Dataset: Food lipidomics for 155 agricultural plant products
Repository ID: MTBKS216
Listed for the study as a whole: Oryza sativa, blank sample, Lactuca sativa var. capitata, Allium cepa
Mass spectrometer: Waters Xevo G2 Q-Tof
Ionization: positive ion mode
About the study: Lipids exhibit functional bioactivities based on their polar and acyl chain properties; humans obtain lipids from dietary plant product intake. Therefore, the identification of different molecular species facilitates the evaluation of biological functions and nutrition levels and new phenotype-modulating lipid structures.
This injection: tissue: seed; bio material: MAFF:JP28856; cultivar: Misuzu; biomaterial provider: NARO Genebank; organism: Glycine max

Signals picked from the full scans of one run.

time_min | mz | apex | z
11.33 | 989.644 | 6.0e2 | -
11.35 | 901.796 | 1.1e3 | -
11.35 | 271.157 | 8.1e2 | -
11.35 | 371.317 | 7.4e2 | -
11.35 | 211.127 | 7.2e2 | -
11.36 | 1073.975 | 6.0e2 | -
11.37 | 399.347 | 1.1e3 | -
11.37 | 269.247 | 7.6e2 | -
11.37 | 1020.918 | 7.4e2 | -
11.39 | 1056.970 | 1.6e3 | -
11.39 | 873.788 | 8.9e2 | -
11.39 | 151.096 | 7.7e2 | -
11.40 | 279.158 | 1.8e3 | -
11.40 | 251.183 | 1.6e3 | -
11.40 | 897.776 | 1.2e3 | -
11.40 | 156.107 | 7.7e2 | -
11.40 | 877.801 | 6.2e2 | -
11.40 | 895.755 | 5.9e2 | -
11.42 | 1017.925 | 9.9e2 | -
11.42 | 1020.902 | 9.5e2 | -
11.42 | 371.310 | 9.4e2 | -
11.42 | 1058.969 | 8.6e2 | -
11.42 | 1028.958 | 7.0e2 | -
11.43 | 1017.948 | 2.0e3 | -
11.44 | 1035.872 | 8.1e2 | 1
11.44 | 1055.924 | 8.0e2 | -
11.44 | 1057.974 | 6.9e2 | -
11.44 | 155.107 | 6.0e2 | -
11.45 | 1019.882 | 1.2e3 | -
11.45 | 399.345 | 1.0e3 | -
11.46 | 199.179 | 6.0e2 | -
11.47 | 261.147 | 9.8e2 | -
11.47 | 427.389 | 6.4e2 | -
11.47 | 237.170 | 6.0e2 | -
11.47 | 253.148 | 5.7e2 | -
11.48 | 875.797 | 1.3e3 | -
11.48 | 1018.957 | 8.8e2 | -
11.48 | 690.495 | 6.2e2 | -
11.48 | 280.167 | 5.7e2 | -
11.48 | 205.085 | 9.3e2 | -
11.48 | 981.869 | 7.6e2 | -
11.48 | 260.150 | 5.6e2 | -
11.48 | 874.781 | 1.2e3 | -
11.48 | 167.107 | 6.0e2 | -
11.49 | 183.102 | 1.1e3 | -
11.49 | 1020.888 | 7.2e2 | -
11.49 | 904.817 | 7.0e2 | -
11.49 | 156.113 | 5.7e2 | -
11.49 | 978.929 | 1.9e3 | -
11.49 | 876.811 | 9.7e2 | -
11.50 | 195.121 | 7.6e2 | -
11.50 | 1056.998 | 7.6e2 | -
11.50 | 227.131 | 7.0e2 | -
11.50 | 155.104 | 6.5e2 | -
11.50 | 982.886 | 7.9e2 | -
11.50 | 873.763 | 7.8e2 | -
11.51 | 444.399 | 9.8e2 | -
11.51 | 171.134 | 7.3e2 | -
11.51 | 139.045 | 6.6e2 | -
11.51 | 237.168 | 7.5e2 | -
11.51 | 413.255 | 5.6e2 | -
11.51 | 981.898 | 5.6e2 | -
11.51 | 449.330 | 9.1e2 | -
11.51 | 979.948 | 6.5e2 | -
11.51 | 182.191 | 6.3e2 | -
11.51 | 279.092 | 5.6e2 | -
11.52 | 420.321 | 1.6e3 | -
11.52 | 1018.948 | 9.6e2 | -
11.52 | 371.312 | 8.2e2 | -
11.52 | 201.113 | 7.6e2 | -
11.53 | 1008.910 | 5.7e2 | -
11.54 | 1043.986 | 9.6e2 | -
11.54 | 1030.945 | 9.0e2 | -
11.54 | 171.102 | 8.4e2 | -
11.54 | 309.229 | 7.9e2 | -
11.54 | 151.097 | 8.8e2 | -
11.55 | 1017.980 | 6.2e2 | -
11.55 | 209.118 | 5.8e2 | -
11.55 | 896.769 | 1.5e3 | -
11.55 | 227.124 | 9.1e2 | -
11.55 | 274.160 | 6.3e2 | -
11.56 | 293.178 | 7.0e2 | -
11.56 | 114.092 | 6.4e2 | -
11.56 | 190.957 | 1.6e3 | -
11.56 | 1008.899 | 9.3e2 | -
11.56 | 229.147 | 6.4e2 | -
11.56 | 384.346 | 7.7e2 | -
11.56 | 450.349 | 5.9e2 | -
11.57 | 227.133 | 1.4e3 | -
11.57 | 428.379 | 7.9e2 | -
11.57 | 894.758 | 7.7e2 | -
11.57 | 903.831 | 6.7e2 | -
11.57 | 1041.962 | 5.6e2 | -
11.57 | 444.407 | 9.2e2 | -
11.58 | 188.958 | 1.8e3 | -
11.58 | 903.746 | 6.4e2 | -
11.58 | 1014.932 | 9.8e2 | -
11.58 | 244.154 | 6.7e2 | -
11.59 | 420.318 | 1.6e3 | -
11.59 | 899.790 | 1.5e3 | -
11.59 | 183.099 | 1.2e3 | -
11.59 | 894.742 | 1.0e3 | -
11.60 | 896.768 | 1.7e3 | -
11.60 | 900.818 | 1.5e3 | -
11.60 | 1040.939 | 9.2e2 | -
11.60 | 690.499 | 7.3e2 | -
11.60 | 229.144 | 6.0e2 | -
11.60 | 1007.887 | 9.6e2 | -
11.60 | 195.128 | 5.7e2 | -
11.60 | 428.384 | 1.3e3 | -
11.60 | 211.133 | 8.3e2 | -
11.60 | 199.175 | 8.0e2 | -
11.60 | 1041.965 | 6.7e2 | -
11.60 | 139.049 | 6.0e2 | -
11.61 | 293.170 | 8.3e2 | -
11.61 | 193.144 | 1.4e3 | -
11.61 | 157.087 | 5.7e2 | -
11.63 | 900.797 | 2.1e3 | -
11.63 | 129.102 | 1.5e3 | -
11.63 | 227.128 | 1.1e3 | -
11.63 | 902.810 | 1.7e3 | -
11.63 | 1041.946 | 7.0e2 | -
11.64 | 190.960 | 1.3e3 | -
11.64 | 900.833 | 9.1e2 | -
11.64 | 896.789 | 1.4e3 | -
11.64 | 111.081 | 8.5e2 | -
11.64 | 167.109 | 6.6e2 | -
11.64 | 427.380 | 1.9e3 | -
11.64 | 872.773 | 1.6e3 | -
11.65 | 1004.965 | 1.6e3 | -
11.65 | 399.340 | 1.2e3 | -
11.65 | 309.213 | 1.3e3 | -
11.65 | 190.955 | 1.1e3 | -
11.65 | 171.103 | 6.1e2 | -
11.67 | 428.379 | 6.9e2 | -
11.67 | 183.100 | 5.8e2 | -
11.67 | 874.782 | 1.7e3 | -
11.67 | 904.815 | 6.6e2 | -
11.67 | 873.780 | 5.8e2 | -
11.67 | 171.148 | 1.5e3 | -
11.67 | 169.087 | 1.1e3 | -
11.67 | 205.087 | 8.6e2 | -
11.67 | 201.109 | 7.5e2 | -
11.67 | 207.162 | 7.1e2 | -
11.68 | 897.768 | 1.5e3 | -
11.68 | 371.313 | 1.1e3 | -
11.68 | 899.785 | 1.3e3 | -
11.68 | 901.806 | 1.1e3 | -
11.69 | 449.338 | 1.1e3 | -
11.69 | 413.265 | 6.6e2 | -
11.69 | 1028.965 | 6.3e2 | -
11.69 | 167.104 | 7.8e2 | -
11.70 | 1003.947 | 1.9e3 | -
11.70 | 420.313 | 1.6e3 | -
11.70 | 903.808 | 1.1e3 | -
11.70 | 900.795 | 2.2e3 | -
11.70 | 279.159 | 1.8e3 | -
11.70 | 151.100 | 8.4e2 | -
11.70 | 875.783 | 8.2e2 | -
11.70 | 796.728 | 5.6e2 | -
11.71 | 444.399 | 1.4e3 | -
11.71 | 964.925 | 9.7e2 | -
11.71 | 1004.926 | 6.6e2 | -
11.71 | 477.356 | 1.0e3 | -
11.71 | 898.796 | 2.3e3 | -
11.71 | 876.810 | 1.1e3 | -
11.71 | 128.107 | 9.4e2 | -
11.71 | 195.126 | 7.2e2 | -
11.72 | 167.106 | 6.8e2 | -
11.72 | 201.112 | 6.5e2 | -
11.72 | 190.957 | 1.4e3 | -
11.72 | 873.767 | 8.5e2 | -
11.72 | 444.407 | 6.9e2 | -
11.73 | 420.319 | 2.0e3 | 1
11.73 | 876.798 | 9.3e2 | -
11.73 | 714.496 | 6.9e2 | -
11.73 | 449.325 | 8.9e2 | -
11.73 | 167.033 | 6.7e2 | -
11.73 | 428.386 | 6.1e2 | -
11.73 | 141.091 | 5.8e2 | -
11.74 | 903.820 | 9.4e2 | 1
11.74 | 102.092 | 8.7e2 | -
11.74 | 870.745 | 6.3e2 | -
11.74 | 1032.001 | 5.9e2 | -
11.74 | 897.770 | 1.1e3 | -
11.74 | 309.233 | 8.4e2 | -
11.74 | 195.118 | 7.3e2 | -
11.74 | 850.760 | 6.2e2 | -
11.74 | 209.075 | 5.6e2 | -
11.75 | 427.376 | 2.0e3 | -
11.75 | 171.148 | 1.0e3 | -
11.75 | 877.807 | 6.4e2 | -
11.75 | 155.110 | 6.2e2 | -
11.76 | 226.177 | 8.0e2 | -
11.77 | 450.347 | 6.2e2 | -
11.78 | 1031.963 | 1.8e3 | 1
11.78 | 995.893 | 1.7e3 | 1
11.78 | 897.739 | 6.4e2 | -
11.78 | 873.787 | 5.9e2 | -
11.80 | 996.888 | 1.7e3 | -
11.80 | 1060.987 | 1.1e3 | -
11.80 | 183.104 | 7.9e2 | -
11.80 | 1004.950 | 7.3e2 | -
11.80 | 1033.001 | 6.9e2 | -
11.82 | 898.770 | 1.9e3 | 1
11.82 | 1033.961 | 6.6e2 | -
11.83 | 1031.976 | 2.2e3 | -
11.83 | 995.904 | 1.2e3 | -
11.84 | 897.771 | 1.2e3 | -
11.85 | 185.117 | 9.1e2 | -
11.85 | 902.822 | 8.9e2 | -
11.85 | 371.316 | 8.1e2 | -
11.85 | 125.932 | 5.6e2 | -
11.86 | 519.285 | 8.3e2 | -
11.87 | 193.141 | 1.1e3 | -
11.87 | 139.045 | 7.6e2 | -
11.87 | 169.091 | 6.8e2 | -
11.87 | 1057.984 | 1.1e3 | 1
11.88 | 900.782 | 1.2e3 | -
11.88 | 1022.934 | 6.4e2 | -
11.88 | 899.803 | 6.4e2 | -
11.89 | 371.319 | 8.8e2 | -
11.89 | 903.812 | 8.5e2 | 1
11.89 | 183.100 | 7.2e2 | -
11.89 | 155.109 | 6.6e2 | -
11.89 | 393.296 | 6.0e2 | -
11.90 | 714.501 | 7.5e2 | -
11.90 | 223.097 | 6.3e2 | -
11.91 | 237.175 | 7.0e2 | -
11.91 | 171.100 | 6.8e2 | -
11.91 | 851.793 | 8.8e2 | -
11.91 | 153.094 | 5.6e2 | -
11.92 | 251.185 | 2.1e3 | -
11.92 | 427.373 | 1.6e3 | 1
11.92 | 193.144 | 9.2e2 | -
11.93 | 217.107 | 5.6e2 | -
11.94 | 896.771 | 1.4e3 | -
11.94 | 209.988 | 9.7e2 | -
11.94 | 441.292 | 5.9e2 | -
11.94 | 279.160 | 1.9e3 | -
11.94 | 188.961 | 1.2e3 | -
11.94 | 1021.915 | 1.1e3 | -
11.94 | 876.823 | 1.1e3 | -
11.94 | 338.343 | 5.7e2 | -
11.95 | 902.811 | 1.4e3 | -
11.95 | 213.112 | 8.6e2 | -
11.95 | 900.812 | 1.2e3 | 1
11.95 | 894.761 | 9.1e2 | -
11.95 | 444.407 | 6.6e2 | -
11.96 | 898.781 | 2.2e3 | -
11.96 | 872.774 | 1.4e3 | -
11.96 | 1058.995 | 7.3e2 | 1
11.96 | 876.775 | 9.4e2 | -
11.96 | 714.514 | 8.3e2 | -
11.96 | 413.265 | 7.3e2 | -
11.97 | 205.085 | 8.9e2 | -
11.97 | 185.119 | 6.7e2 | -
11.97 | 167.105 | 6.5e2 | -
11.98 | 211.131 | 1.1e3 | -
11.98 | 157.088 | 5.8e2 | -
11.98 | 903.832 | 5.6e2 | -
11.98 | 1019.983 | 7.1e2 | -
11.99 | 167.030 | 8.4e2 | -
11.99 | 690.499 | 7.0e2 | -
11.99 | 128.108 | 5.7e2 | -
11.99 | 1198.130 | 1.0e3 | -
11.99 | 897.769 | 1.2e3 | -
11.99 | 1021.907 | 1.1e3 | -
11.99 | 449.332 | 1.0e3 | -
11.99 | 899.779 | 1.0e3 | -
11.99 | 227.194 | 8.4e2 | -
12.00 | 420.316 | 1.3e3 | -
12.00 | 227.129 | 9.3e2 | -
12.00 | 714.508 | 8.1e2 | -
12.00 | 102.090 | 7.9e2 | -
12.00 | 427.376 | 2.1e3 | -
12.00 | 193.148 | 8.3e2 | -
12.01 | 251.182 | 2.0e3 | -
12.01 | 427.381 | 1.6e3 | -
12.01 | 822.746 | 8.5e2 | -
12.01 | 193.126 | 7.2e2 | -
12.01 | 195.121 | 5.9e2 | -
12.01 | 169.087 | 1.5e3 | -
12.01 | 163.136 | 6.2e2 | -
12.02 | 872.763 | 1.6e3 | -
12.02 | 901.801 | 1.2e3 | -
12.02 | 876.797 | 9.0e2 | -
12.02 | 903.815 | 8.0e2 | -
12.02 | 420.333 | 7.2e2 | -
12.02 | 875.780 | 6.5e2 | -
12.02 | 896.767 | 2.0e3 | -
12.02 | 183.103 | 9.2e2 | -
12.02 | 237.174 | 5.6e2 | -
12.03 | 449.341 | 1.1e3 | -
12.03 | 897.787 | 8.4e2 | -
12.03 | 229.140 | 5.9e2 | -
12.03 | 894.759 | 5.8e2 | -
12.03 | 690.509 | 5.9e2 | -
12.04 | 1018.945 | 1.6e3 | -
12.04 | 199.173 | 7.4e2 | -
12.04 | 155.106 | 7.0e2 | -
12.04 | 477.367 | 6.3e2 | -
12.04 | 166.959 | 6.0e2 | -
12.04 | 193.140 | 8.8e2 | -
12.04 | 195.125 | 7.8e2 | -
12.05 | 874.780 | 8.0e2 | -
12.05 | 902.818 | 1.0e3 | -
12.05 | 215.125 | 7.7e2 | -
12.05 | 117.093 | 6.5e2 | -
12.06 | 399.342 | 1.5e3 | -
12.06 | 228.197 | 2.2e3 | -
12.06 | 171.101 | 8.6e2 | -
12.06 | 318.188 | 8.4e2 | -
12.07 | 1042.970 | 8.6e2 | -
12.07 | 167.032 | 6.4e2 | -
12.07 | 293.172 | 9.0e2 | -
12.08 | 103.112 | 1.5e3 | -
12.08 | 187.100 | 7.4e2 | -
12.08 | 894.741 | 7.2e2 | -
12.08 | 420.317 | 2.1e3 | -
12.08 | 171.149 | 1.3e3 | -
12.08 | 101.061 | 6.3e2 | -
12.09 | 449.359 | 6.7e2 | -
12.09 | 227.133 | 6.6e2 | -
12.09 | 195.121 | 7.9e2 | -
12.09 | 195.137 | 7.1e2 | -
12.09 | 399.349 | 1.1e3 | -
12.09 | 371.321 | 1.0e3 | -
12.10 | 449.332 | 1.0e3 | -
12.11 | 444.397 | 7.5e2 | -
12.11 | 896.785 | 1.7e3 | 1
12.11 | 151.093 | 5.9e2 | -
12.11 | 1043.968 | 5.8e2 | -
12.12 | 188.958 | 1.3e3 | -
12.12 | 896.745 | 1.0e3 | -
12.12 | 371.314 | 9.5e2 | -
12.12 | 904.827 | 7.0e2 | -
12.12 | 185.115 | 5.7e2 | -
12.12 | 1196.141 | 1.1e3 | -
12.12 | 1005.961 | 8.7e2 | -
12.12 | 872.750 | 7.8e2 | -
12.12 | 714.511 | 6.6e2 | -
12.12 | 107.070 | 6.1e2 | -
12.13 | 201.114 | 6.6e2 | -
12.13 | 428.381 | 6.3e2 | -
12.13 | 205.084 | 5.6e2 | -
12.13 | 149.933 | 2.1e3 | -
12.13 | 901.812 | 8.8e2 | -
12.13 | 207.157 | 5.9e2 | -
12.14 | 898.778 | 1.6e3 | 1
12.14 | 171.146 | 6.8e2 | -
12.14 | 690.495 | 6.1e2 | -
12.14 | 156.109 | 5.6e2 | -
12.14 | 871.754 | 6.4e2 | -
12.15 | 477.368 | 8.0e2 | -
12.15 | 782.546 | 5.7e2 | -
12.15 | 449.338 | 8.0e2 | -
12.16 | 251.185 | 2.1e3 | -
12.16 | 279.159 | 1.9e3 | 1
12.16 | 874.786 | 1.3e3 | -
12.16 | 902.809 | 1.1e3 | -
12.16 | 151.098 | 1.1e3 | -
12.16 | 338.333 | 8.8e2 | -
12.16 | 1004.962 | 1.3e3 | -
12.16 | 235.159 | 6.1e2 | -
12.17 | 427.376 | 2.2e3 | -
12.17 | 227.128 | 1.5e3 | -
12.17 | 874.795 | 7.6e2 | -
12.17 | 894.760 | 6.5e2 | -
12.17 | 393.296 | 5.9e2 | -
12.17 | 413.267 | 8.6e2 | -
12.17 | 269.246 | 6.7e2 | -
12.19 | 371.313 | 1.1e3 | -
12.19 | 714.497 | 7.4e2 | -
12.19 | 169.082 | 7.4e2 | -
12.19 | 229.141 | 7.4e2 | -
12.19 | 896.793 | 6.7e2 | -
12.19 | 158.151 | 6.4e2 | -
12.19 | 217.106 | 5.7e2 | -
12.20 | 103.113 | 1.3e3 | -
12.20 | 876.795 | 8.7e2 | -
12.20 | 420.334 | 6.1e2 | -
12.21 | 190.958 | 1.5e3 | -
12.21 | 151.100 | 1.1e3 | -
12.21 | 156.115 | 6.7e2 | -
12.21 | 195.124 | 6.5e2 | -
12.21 | 171.150 | 1.0e3 | -
12.21 | 193.142 | 9.1e2 | -
12.22 | 872.775 | 9.7e2 | -
12.22 | 169.087 | 1.0e3 | -
12.22 | 151.095 | 7.4e2 | -
12.22 | 400.350 | 6.7e2 | -
12.22 | 904.819 | 6.7e2 | -
12.23 | 393.288 | 6.4e2 | -
12.23 | 872.763 | 1.1e3 | 1
12.23 | 131.036 | 7.0e2 | -
12.23 | 329.003 | 6.0e2 | -
12.24 | 902.812 | 1.9e3 | -
12.24 | 874.783 | 1.6e3 | -
12.24 | 899.783 | 1.4e3 | -
